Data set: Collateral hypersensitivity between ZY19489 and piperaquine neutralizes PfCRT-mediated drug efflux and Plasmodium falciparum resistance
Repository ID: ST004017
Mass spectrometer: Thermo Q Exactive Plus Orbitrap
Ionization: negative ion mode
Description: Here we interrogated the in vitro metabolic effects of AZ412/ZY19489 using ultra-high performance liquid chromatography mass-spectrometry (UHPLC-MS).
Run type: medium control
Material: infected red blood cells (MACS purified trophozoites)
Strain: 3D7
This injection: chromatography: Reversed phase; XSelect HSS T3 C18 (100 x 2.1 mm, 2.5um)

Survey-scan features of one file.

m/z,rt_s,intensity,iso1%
137.025,930,1.1e5,-
278.942,930,7.2e4,-
250.122,930,6.6e4,-
300.219,935,7.9e4,17
303.193,939,2.6e5,15
286.167,939,1.7e5,14
262.122,939,5.9e4,17
306.193,943,6.2e4,18
357.277,944,8.6e4,22
534.777,945,1.1e5,-
576.788,946,2.0e5,9
282.149,947,4.9e5,13
548.792,947,8.0e4,9
271.955,948,2.1e5,5
411.397,948,7.3e4,29
516.766,949,2.7e5,-
888.847,950,2.1e5,22
351.312,950,9.6e4,-
347.024,950,9.3e4,17
277.018,950,6.0e5,15
300.255,950,1.6e5,20
832.784,950,1.6e5,-
703.631,950,7.4e4,-
255.960,950,7.3e4,-
264.138,951,2.7e5,13
301.250,952,2.4e5,18
415.355,952,1.6e5,23
361.272,952,1.3e5,20
372.318,952,7.9e4,-
337.228,952,6.0e4,19
391.311,953,7.0e4,23
392.265,963,1.4e5,17
391.268,963,6.9e4,15
256.229,964,2.7e5,17
360.183,964,7.6e4,13
298.240,964,6.7e4,17
359.186,964,5.8e4,11
272.156,964,6.4e4,-
904.842,965,9.2e4,25
657.955,965,6.4e4,20
272.115,966,1.1e5,14
286.239,967,6.9e5,18
254.141,967,5.8e4,-
266.058,967,8.2e4,17
272.224,968,6.1e4,19
260.046,969,8.0e4,-
263.035,969,2.6e5,-
261.042,969,2.4e5,-
859.165,970,9.9e4,33
272.151,971,8.3e4,13
397.308,974,1.6e5,24
385.308,974,9.8e4,-
399.324,975,1.9e5,24
270.208,975,1.2e5,16
375.280,975,1.3e5,23
532.109,977,8.2e4,32
356.209,977,1.1e5,24
254.213,978,8.3e4,16
268.229,978,7.0e4,19
260.187,979,8.9e4,16
292.139,979,5.9e4,-
895.847,980,2.3e5,28
296.187,980,2.2e5,17
415.319,980,5.9e4,25
927.873,980,5.9e4,29
447.420,981,1.2e5,27
880.854,982,6.6e4,-
345.817,983,1.5e5,-
346.815,983,6.6e5,-
911.878,983,6.7e4,30
250.182,984,7.3e4,20
694.637,985,2.6e5,-
879.852,985,2.5e5,-
347.315,985,9.5e4,43
346.317,985,8.1e4,-
823.789,986,2.3e5,24
692.642,986,5.9e4,-
388.272,987,1.1e5,24
273.114,989,5.2e5,9
319.214,989,4.4e5,19
272.117,989,4.0e5,9
327.199,989,2.7e5,17
316.125,989,1.2e5,8
317.121,989,1.2e5,10
271.121,989,9.9e4,7
357.050,989,8.5e4,-
287.129,989,8.4e4,11
341.196,989,8.4e4,19
326.203,989,6.6e4,-
265.128,990,5.9e5,10
264.132,990,2.7e5,10
261.135,991,8.8e4,14
308.128,991,6.2e4,16
256.156,992,1.3e5,13
393.290,992,1.0e5,21
357.313,993,2.9e5,21
392.265,995,9.3e4,16
286.240,996,5.8e5,18
264.245,996,6.2e4,18
332.165,997,8.7e4,17
300.219,998,9.1e4,16
406.282,1000,1.4e5,22
360.183,1001,6.1e4,13
272.168,1002,6.0e4,19
268.229,1003,1.8e5,18
355.261,1007,2.2e5,21
287.198,1007,3.6e5,16
273.183,1007,6.4e4,16
259.167,1008,2.7e5,13
263.154,1008,1.8e5,13
295.144,1008,1.3e5,13
413.340,1008,7.4e4,25
389.295,1008,6.2e4,24
294.133,1015,1.8e5,13
308.118,1015,5.9e4,14
318.155,1015,6.2e5,12
317.158,1015,2.9e5,11
307.042,1015,7.4e4,-
262.039,1016,4.0e5,-
285.256,1016,1.1e5,19
345.277,1017,1.1e5,20
326.198,1019,1.8e5,19
306.046,1020,1.3e5,-
254.141,1021,2.8e5,14
302.198,1021,1.8e5,19
268.120,1021,1.2e5,13
280.133,1022,7.2e4,12
294.112,1024,1.2e5,13
258.135,1024,8.1e4,13
401.340,1025,8.5e4,23
250.182,1027,6.2e4,21
351.266,1028,9.2e4,-
392.265,1029,9.4e4,18
268.193,1031,7.3e4,18
405.284,1032,3.5e5,-
310.239,1032,3.2e5,20
382.259,1032,7.7e4,20
279.149,1034,6.0e4,-
324.255,1035,1.2e5,19
303.193,1035,1.0e5,17
317.245,1036,2.9e5,19
252.198,1037,6.0e4,19
264.138,1038,6.1e5,13
274.167,1038,5.5e5,15
261.135,1039,8.0e4,-
342.230,1040,2.5e5,19
429.371,1040,1.0e5,27
499.413,1040,8.3e4,29
397.308,1040,1.9e5,23
366.233,1040,8.3e4,19
284.188,1041,6.1e5,17
256.120,1041,9.2e4,13
332.262,1041,2.8e5,18
376.270,1042,1.0e5,14
352.248,1042,7.3e4,19
331.266,1042,6.7e4,13
284.224,1044,4.7e5,18
278.177,1047,2.7e5,17
271.240,1049,8.8e4,15
331.261,1049,6.3e4,-
334.186,1049,8.0e4,-
383.293,1049,6.9e4,-
353.281,1050,5.2e5,21
258.135,1050,2.8e5,13
375.279,1050,2.7e5,21
263.154,1050,6.1e4,-
250.182,1051,2.9e5,16
258.172,1051,1.7e5,16
385.308,1051,1.6e5,22
339.303,1051,1.1e5,21
590.236,1052,2.3e5,-
592.233,1052,8.0e4,39
288.146,1053,1.1e5,14
836.259,1054,3.9e5,49
435.053,1054,3.3e5,20
277.018,1054,2.3e5,14
729.089,1054,2.1e5,40
375.031,1054,2.0e5,21
780.196,1054,1.9e5,52
550.996,1054,1.8e5,22
892.322,1054,1.5e5,63
534.173,1054,7.3e4,27
421.037,1054,7.1e4,25
574.241,1054,6.8e4,40
518.178,1054,4.5e5,29
908.316,1054,2.8e5,54
411.008,1054,8.5e4,21
289.128,1054,7.5e4,-
591.240,1054,7.5e4,-
379.297,1054,7.1e4,23
359.256,1055,2.3e5,19
270.136,1055,1.4e5,14
305.049,1055,9.8e4,-
332.209,1055,7.7e4,21
368.185,1055,7.2e4,15
353.064,1057,7.8e4,-
293.140,1057,2.0e5,16
334.150,1057,7.1e4,-
255.172,1057,7.0e4,-
329.117,1058,9.0e4,17
